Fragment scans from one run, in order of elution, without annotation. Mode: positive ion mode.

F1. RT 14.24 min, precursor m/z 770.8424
430.9061 9
362.9244 14
294.9409 7
227.9550 3
226.9495 100
158.9620 16
117.0865 2

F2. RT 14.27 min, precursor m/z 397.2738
338.2393 3
337.2283 19
336.2269 100
315.1338 2
294.1783 2
293.1763 2
292.1754 14
291.1692 52
279.1680 4
275.1287 2
273.1679 3
264.1701 3
263.1753 5
236.1263 6
234.1114 10
233.1230 2
226.1545 3
225.1568 6
206.1151 4
194.0855 5
192.0948 2
180.1033 2
165.0112 2
153.1017 2
126.0866 4
115.9619 2

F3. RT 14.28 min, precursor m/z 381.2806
381.2841 100
337.2309 18
336.2269 71
322.2085 5
320.1982 6
308.1953 5
293.1839 5
292.1732 8
291.1681 68
279.1704 14
265.1541 5
263.1733 7
263.1343 10
236.1247 10
235.1123 4
234.1098 45
225.1562 13
207.1201 3
206.1170 10
206.0794 4
182.1167 5
181.1097 3
180.0991 15
178.0849 8
166.0856 3
149.0542 3
126.0897 21
112.0735 10

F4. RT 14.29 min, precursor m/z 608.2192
606.4625 14
587.2145 26
586.2167 22
585.2091 34
570.1914 9
569.1875 24
568.2038 19
567.2023 100
551.1777 22
550.2008 14
549.1889 26
541.1924 6
539.2489 11
539.2007 22
521.1917 26
494.1526 6
475.1812 8
467.1655 7
466.1575 9
457.1654 10
450.1487 9
438.1517 6
386.1264 12
384.1050 22
372.1454 10
358.1281 11
356.1107 9
212.0190 8

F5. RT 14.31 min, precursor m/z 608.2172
606.4707 20
605.4357 11
588.1923 16
587.2198 11
586.2055 19
585.2963 11
585.2115 74
583.1865 12
569.1939 39
568.1971 33
567.1943 100
565.1854 21
551.1857 14
550.1875 24
549.1890 77
540.2049 19
539.2024 27
521.1901 24
504.1630 15
494.1548 16
466.1429 14
450.1462 10
448.1420 19
386.1087 13
384.1049 18
330.1143 12
205.0397 11
195.0436 11

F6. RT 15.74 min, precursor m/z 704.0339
688.3316 8
685.8336 6
682.2396 5
659.9342 6
645.0245 10
644.0120 100
624.6722 6
622.0251 20
621.9644 6
617.4041 7
602.0330 15
599.2294 8
572.8931 7
539.9949 5
536.9775 6
512.8505 6
494.2850 10
466.9989 6
452.3611 6
432.2270 8
422.7955 5
422.7362 7
389.4480 8
369.9176 7
334.7928 6
282.0492 5
271.1427 6
206.0386 5

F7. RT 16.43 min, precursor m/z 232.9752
220.9217 9
213.9494 8
212.9496 62
210.9611 9
208.9234 9
208.8896 8
206.9358 7
205.9326 7
204.9335 24
203.9358 15
202.9635 25
195.9353 11
194.9380 100
192.9598 7
185.9326 17
184.9528 48
180.9223 19
176.9294 31
168.9260 7
167.9155 7
166.9428 40
161.9337 7
158.9283 18
149.9121 7
148.9341 20
132.9405 28
131.9488 7
130.9244 9

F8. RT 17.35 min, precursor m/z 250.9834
234.9423 9
217.9545 7
212.9510 67
209.0114 8
208.9207 9
205.9718 7
204.9315 20
203.9437 9
202.9348 7
195.9380 24
194.9398 100
191.9332 9
191.9064 8
185.9226 11
184.9543 29
184.8862 7
177.9085 11
176.9226 28
174.9253 8
168.9270 8
167.9127 12
166.9418 15
165.9222 7
148.9301 7
146.9423 7
145.0121 11
132.9431 8
128.9494 9

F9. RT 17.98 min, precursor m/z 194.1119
194.1106 8
186.9316 6
184.9652 6
180.1081 5
177.9440 5
176.9342 5
175.9219 5
171.0101 13
167.9409 7
166.9447 20
158.9255 10
155.0186 5
154.0057 5
152.9988 14
151.0438 7
149.0059 8
147.1068 5
144.9135 6
136.0431 11
135.0415 100
134.9906 14
130.9683 5
130.9216 20
123.1159 7
110.0325 6
108.0525 8
107.0484 27
102.9263 8

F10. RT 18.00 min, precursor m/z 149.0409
149.0415 10
135.0107 10
134.0119 18
133.0131 81
132.9590 20
130.0597 11
123.0905 9
121.9699 8
116.9077 8
116.0200 11
115.0017 100
114.9539 11
105.9529 11
104.9671 8

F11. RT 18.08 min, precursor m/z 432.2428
432.2473 86
389.1847 6
388.1768 15
387.1884 18
342.9768 6
317.0256 7
294.2165 15
250.9672 8
249.1533 27
235.8610 6
234.9233 6
222.1739 6
221.1628 23
221.1234 8
218.0390 8
216.0219 8
183.1269 7
183.0038 7
182.1238 38
177.9482 5
175.0020 6
165.1058 6
149.0165 6
138.0676 6
137.0687 100
130.9339 8
125.0726 9
121.0972 6

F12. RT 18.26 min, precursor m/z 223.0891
220.8658 17
210.0076 17
209.0249 17
207.0288 100
205.1203 17
194.1398 18
187.9619 41
180.0885 22
177.9583 18
177.1250 17
176.9776 20
166.9450 21
161.0914 27
160.9799 18
159.9397 27
157.9837 23
150.8518 19
146.0272 23
124.0687 25
120.0842 24
114.9464 21
113.9601 24
96.0460 26

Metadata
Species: Pseudoalteromonas sp. with Candida albicans
MS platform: maXis
Run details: strain: CO348; medium: M1 agar; extract: ethyl acetate; treatment: co-culture with Candida albicans
Dataset: Pseudoalteromonas sp. genome mining.
Tags: Pseudoalteromonas PKS NRPS
